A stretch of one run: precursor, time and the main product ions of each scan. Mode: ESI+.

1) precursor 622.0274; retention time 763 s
95.0867	4
184.0756	7
228.9113	10
229.9238	10
264.2710	45
265.2754	7
267.9362	6
270.0034	4
289.9390	5
331.9607	6
475.9932	4
477.9788	5
574.5845	4
602.5905	10
603.5764	4
604.6036	19
605.6005	8
622.0294	100

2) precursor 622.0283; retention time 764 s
81.0721	5
184.0709	4
229.9153	4
245.9408	5
247.9328	4
262.2464	5
264.2706	16
265.2734	14
269.9383	4
282.2743	5
311.9440	4
475.9843	5
540.0002	5
603.5903	6
604.6169	10
619.4133	7
620.4172	5
622.0259	100

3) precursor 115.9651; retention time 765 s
75.9376	9
115.9639	100

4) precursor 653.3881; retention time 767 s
113.0260	4
133.0861	4
174.0075	3
184.0741	11
185.0795	4
186.0888	3
204.8121	4
227.0940	3
252.2729	3
264.2698	15
265.2719	5
283.2790	5
631.6487	4
632.6367	14
633.6448	4
650.4342	7
651.4417	3
653.3887	100

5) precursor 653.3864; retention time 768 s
97.1018	3
179.0101	3
184.0724	11
204.0427	3
249.1152	3
255.2871	3
264.2687	13
265.2720	16
308.2067	4
337.2707	3
631.6202	4
632.4689	3
632.6249	8
633.6390	5
634.6483	4
650.3669	3
650.4469	4
653.3837	100

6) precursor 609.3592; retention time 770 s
98.9877	5
111.0458	4
119.0853	4
135.9712	4
141.0956	4
184.0707	15
184.9922	4
214.0799	4
227.1268	4
299.0729	6
300.2914	5
351.1797	4
371.1055	4
418.2423	4
589.5742	6
590.4499	4
606.4093	9
609.3604	100

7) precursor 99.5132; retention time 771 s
79.0004	7
83.9994	4
88.0052	52
97.0101	100
97.9979	9

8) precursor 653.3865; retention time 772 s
89.0618	4
183.1414	4
184.0746	4
252.2701	6
253.2738	4
263.1227	3
264.2686	22
265.2712	15
266.2481	3
283.2802	4
284.3029	4
285.3066	5
391.2030	4
632.6378	14
634.6417	8
650.4403	4
651.4378	5
653.3858	100

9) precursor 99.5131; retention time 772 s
79.0017	4
88.0052	39
89.0012	3
92.9725	4
93.0029	4
97.0103	100
98.0078	30

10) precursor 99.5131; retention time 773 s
78.9991	6
83.9976	11
84.9492	5
88.0048	47
89.0040	17
93.0044	5
97.0105	100

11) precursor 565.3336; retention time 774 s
100.0832	3
139.0730	5
167.1393	3
181.0313	4
188.0052	4
211.0278	2
267.1191	3
282.2786	13
310.3133	10
322.2105	3
327.3325	4
362.1687	3
391.6626	3
453.2063	4
507.3613	4
562.4761	3
563.4117	4
565.3325	100

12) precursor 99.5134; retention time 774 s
78.9993	6
79.9994	17
82.0311	6
84.9931	9
88.0053	82
88.0746	4
89.0021	19
92.9491	3
93.9994	7
97.0108	100
98.0061	18

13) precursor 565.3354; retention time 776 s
87.0397	2
125.0622	3
139.0339	3
236.1313	3
246.0685	3
282.2809	18
283.2985	3
299.3059	4
309.3220	9
310.3089	15
327.3312	3
344.2361	3
347.1162	3
353.2146	3
359.1667	3
559.1652	3
563.3243	3
565.3364	100

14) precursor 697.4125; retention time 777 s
169.0844	4
184.0582	4
184.0764	11
332.2832	6
333.2025	12
334.2014	4
359.0228	4
389.2418	3
412.2578	4
421.8108	3
452.2170	3
577.5157	4
677.6139	6
678.3966	4
693.5438	4
693.6130	7
694.6080	5
697.4143	100

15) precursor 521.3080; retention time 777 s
104.1100	5
123.0429	4
140.9953	4
153.0258	3
184.0754	13
185.0770	5
206.1351	3
219.1068	4
237.1176	5
248.9923	4
268.3060	7
269.3006	4
272.1544	4
299.0552	3
300.0623	6
507.3667	6
518.2776	4
521.3065	100

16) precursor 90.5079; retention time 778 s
79.0018	46
83.9973	16
84.9970	16
88.0055	100
89.0022	45

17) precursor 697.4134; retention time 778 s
86.0971	4
120.0520	3
184.0744	9
192.1168	4
239.0963	3
271.1174	9
285.0141	6
333.2076	5
384.3269	6
436.7882	4
439.3063	4
447.2206	3
615.5235	4
675.5991	4
693.6094	4
694.6107	4
695.5333	5
697.4125	100

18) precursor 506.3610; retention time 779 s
86.0967	6
118.0872	6
123.0816	6
143.1102	7
147.0811	6
171.1025	7
213.0428	9
220.1492	8
239.0833	8
258.0200	7
279.1421	7
318.0053	7
319.0139	8
339.1566	6
366.2657	7
496.8463	7
504.3665	6
506.3544	100

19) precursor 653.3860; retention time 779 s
86.0978	4
184.0746	35
185.0753	4
264.2715	12
265.2735	16
266.2728	4
315.1463	4
335.1458	3
403.1881	3
536.2368	3
615.6082	3
631.6118	3
632.6206	6
633.6230	5
650.4282	6
651.2976	4
651.4066	8
653.3868	100

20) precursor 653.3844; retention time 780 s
81.0692	3
118.0856	3
155.0317	4
163.0150	3
184.0747	3
243.0843	4
264.2681	9
265.2731	10
282.2772	6
308.1609	4
373.1649	3
461.2286	4
631.6205	4
632.6246	4
636.6683	4
650.4509	4
651.3870	3
653.3866	100

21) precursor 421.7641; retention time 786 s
86.0973	17
125.0003	16
163.0176	16
174.9888	6
181.0288	6
181.0538	8
184.0741	27
185.0100	7
189.0050	17
199.0257	9
225.0423	18
239.0553	10
335.1529	13
337.1663	100
338.1682	16
339.1645	27
340.1636	10
421.7614	17

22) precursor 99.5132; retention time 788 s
78.9998	23
79.9980	18
83.9979	6
84.9935	6
88.0051	57
89.0028	19
93.0015	5
97.0110	100
98.0080	19

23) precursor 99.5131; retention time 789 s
78.9998	14
80.0004	6
88.0050	100
89.0037	38
93.0062	5
94.9436	6
97.0103	81
97.0418	5
98.0086	37

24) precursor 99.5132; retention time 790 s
78.9998	21
79.9967	8
83.9977	13
88.0056	82
89.0026	16
90.0003	3
97.0107	100
98.0078	40

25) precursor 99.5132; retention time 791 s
78.9996	18
79.9970	16
84.9930	8
88.0044	88
88.9718	5
89.0024	29
93.9977	3
94.0160	3
97.0099	100
98.0094	56

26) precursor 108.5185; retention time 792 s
74.9964	12
79.9380	12
88.0051	94
89.0079	15
94.0133	14
97.0074	13
98.0148	100
106.0144	22

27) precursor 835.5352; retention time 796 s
81.0720	5
86.0975	6
95.0855	5
109.0998	7
124.9977	4
184.0735	54
204.0837	5
264.2672	6
313.2800	4
341.3096	4
575.5035	100
576.5037	53
577.5181	21
578.5146	8
649.5218	4
651.5275	9
652.5341	5
653.5509	11

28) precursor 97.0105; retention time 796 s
78.9983	14
85.0095	9
88.0049	37
94.0110	11
95.0056	12
97.0106	100

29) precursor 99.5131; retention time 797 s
79.0004	20
79.9992	7
88.0049	64
89.0029	24
97.0104	100
98.0082	51

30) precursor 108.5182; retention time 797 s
77.9990	6
79.0000	15
80.9308	5
82.9280	7
85.0105	7
85.0792	6
85.9423	6
87.0036	25
88.0048	41
89.0081	9
94.0105	7
95.0141	9
97.0117	51
98.0144	100
98.1003	6
99.0580	9
106.0152	34
106.1362	4

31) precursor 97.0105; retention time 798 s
78.9998	11
83.9974	7
88.0049	100
93.0026	15
97.0115	90

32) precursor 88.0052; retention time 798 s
78.9974	20
83.9985	20
85.0085	100
88.0078	15

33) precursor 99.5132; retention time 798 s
79.0002	13
79.9978	5
88.0053	52
89.0025	18
97.0105	100
98.0083	36

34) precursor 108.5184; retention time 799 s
75.9457	8
77.9989	19
80.9390	11
84.9462	10
85.0071	40
86.8829	5
87.0060	43
87.0441	7
88.0055	33
96.0115	29
97.0114	93
98.0143	100
105.0203	12
106.0169	83
107.0174	10

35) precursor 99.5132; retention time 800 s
79.0005	15
88.0054	57
89.0033	17
93.0028	4
96.0106	3
97.0104	100
98.0072	35

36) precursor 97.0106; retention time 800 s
78.9985	6
87.0005	9
88.0050	60
89.0037	6
94.0122	6
97.0102	100

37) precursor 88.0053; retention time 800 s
80.9433	31
81.9997	28
82.9962	22
83.9950	33
85.0070	100
88.0043	39

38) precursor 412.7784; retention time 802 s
86.0990	7
124.9987	8
181.0275	3
184.0726	8
198.9711	4
319.1931	20
320.1972	7
321.2000	4
323.1898	4
323.2256	6
337.2035	100
338.2076	18
339.2262	5
341.1970	5
341.2354	10
355.2142	13
359.2441	7
412.7834	9

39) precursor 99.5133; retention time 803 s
75.0099	3
78.0003	15
79.0000	32
79.0197	5
79.9974	8
81.0725	4
87.0041	73
88.0049	63
88.0242	21
89.0030	25
89.9503	4
96.0106	61
97.0105	100
97.0281	23
98.0071	37

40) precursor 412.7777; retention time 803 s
85.1015	3
86.0974	10
125.0021	4
163.0161	6
184.0745	4
319.1970	19
320.1966	6
337.2061	100
338.2074	17
339.2157	5
341.2022	3
355.2183	12
356.2189	5
359.2496	3
412.7780	14

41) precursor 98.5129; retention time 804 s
76.9989	4
78.0001	17
79.0011	14
82.0024	5
83.0003	4
83.9968	7
87.0047	90
88.0054	32
89.0089	4
96.0101	100
97.0106	51

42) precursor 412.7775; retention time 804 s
86.0975	8
124.9995	6
163.0150	5
181.0264	3
319.1960	30
320.1941	5
323.2223	3
337.2063	100
338.2077	20
339.2220	4
341.2351	6
355.2142	6
359.2487	3
412.7782	9

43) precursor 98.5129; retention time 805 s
77.0022	3
77.9994	18
79.0007	7
82.9957	3
86.0091	3
87.0054	100
88.0064	24
96.0101	68
97.0103	28

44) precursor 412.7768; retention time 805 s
86.0976	7
95.0859	4
125.0044	4
163.0138	8
184.0764	3
319.1937	27
320.2078	4
337.2077	100
338.2067	15
341.2038	5
355.2151	16
359.2469	4
412.7744	17

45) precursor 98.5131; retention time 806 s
77.0026	5
77.9997	16
79.0012	6
81.9405	3
82.9982	6
87.0051	97
88.0061	26
88.0235	4
90.9526	5
95.0314	4
96.0095	100
97.0107	39

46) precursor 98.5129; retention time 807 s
78.0006	26
78.9997	6
79.0199	13
83.9988	7
87.0054	100
88.0054	27
88.0244	16
96.0101	68
97.0105	22

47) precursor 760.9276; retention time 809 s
138.0554	10
184.0737	100
186.0796	12
201.0027	17
204.0865	11
242.0365	14
264.2695	26
265.2725	15
302.0528	13
303.0390	11
607.3909	9
609.8842	10
661.3790	7
751.9253	6
752.4340	10
752.9283	17
753.9414	8
760.9261	8

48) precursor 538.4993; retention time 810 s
198.9580	11
205.0119	12
220.0826	11
271.8400	11
291.9563	16
319.9346	16
324.7660	13
423.1675	13
433.9422	14
442.9687	11
452.9345	12
480.4678	13
489.4990	14
492.0052	15
498.4942	59
507.4979	100
507.9963	22
519.5052	19

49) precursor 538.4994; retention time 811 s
150.9371	10
170.9293	7
172.9583	8
250.9396	12
264.2740	13
326.1235	8
395.8196	9
408.6729	8
431.7507	9
433.9279	8
449.4247	9
464.0736	10
498.4917	91
498.9956	29
507.4982	100
507.9985	11
508.4969	11
510.0039	19

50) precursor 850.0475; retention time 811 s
184.0722	5
187.0336	5
236.9594	5
245.9334	6
268.9479	5
289.9231	5
299.9241	5
348.9448	5
543.9689	7
563.9455	5
609.7905	5
655.9702	6
675.9824	10
685.3689	5
709.3312	6
733.0809	5
808.0031	100
809.0040	25

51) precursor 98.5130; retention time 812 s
78.0003	14
82.9975	6
86.0057	6
87.0048	96
88.0041	8
96.0102	100
97.0098	3

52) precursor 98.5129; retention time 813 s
77.0016	3
77.9996	19
82.9990	3
87.0052	100
88.0063	6
88.0245	7
96.0107	80
97.0098	8

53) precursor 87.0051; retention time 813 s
77.0032	28
77.9989	10
81.9987	10
84.0141	23
87.0052	100

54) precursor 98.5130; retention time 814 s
78.0002	18
82.9976	5
87.0051	100
88.0044	4
90.9486	4
96.0102	78
97.0092	9

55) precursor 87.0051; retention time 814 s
77.0011	6
77.9996	15
81.9993	4
84.0168	17
87.0049	100

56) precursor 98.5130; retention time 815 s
77.9994	20
86.0069	8
87.0048	100
88.0056	5
88.0242	8
96.0100	79
97.0099	7

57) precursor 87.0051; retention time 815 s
77.0018	50
77.9989	72
84.0153	12
87.0048	100

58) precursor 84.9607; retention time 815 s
78.5626	5
82.9407	5
84.9601	100

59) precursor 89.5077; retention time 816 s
77.9998	18
82.9977	6
86.0076	3
87.0050	100

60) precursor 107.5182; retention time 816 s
77.0024	13
78.0000	15
79.9424	5
84.0166	8
86.0076	100
87.0058	68
88.9333	16
90.9524	5
93.0202	12
95.0135	45
96.0111	33
97.9516	7
104.0179	19

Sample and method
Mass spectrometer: maXis 4G
Study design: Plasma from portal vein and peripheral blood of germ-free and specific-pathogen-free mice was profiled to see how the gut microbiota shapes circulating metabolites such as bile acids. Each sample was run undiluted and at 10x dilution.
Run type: blank
Title: GF vs SPF murine portal peripheral blood
MassIVE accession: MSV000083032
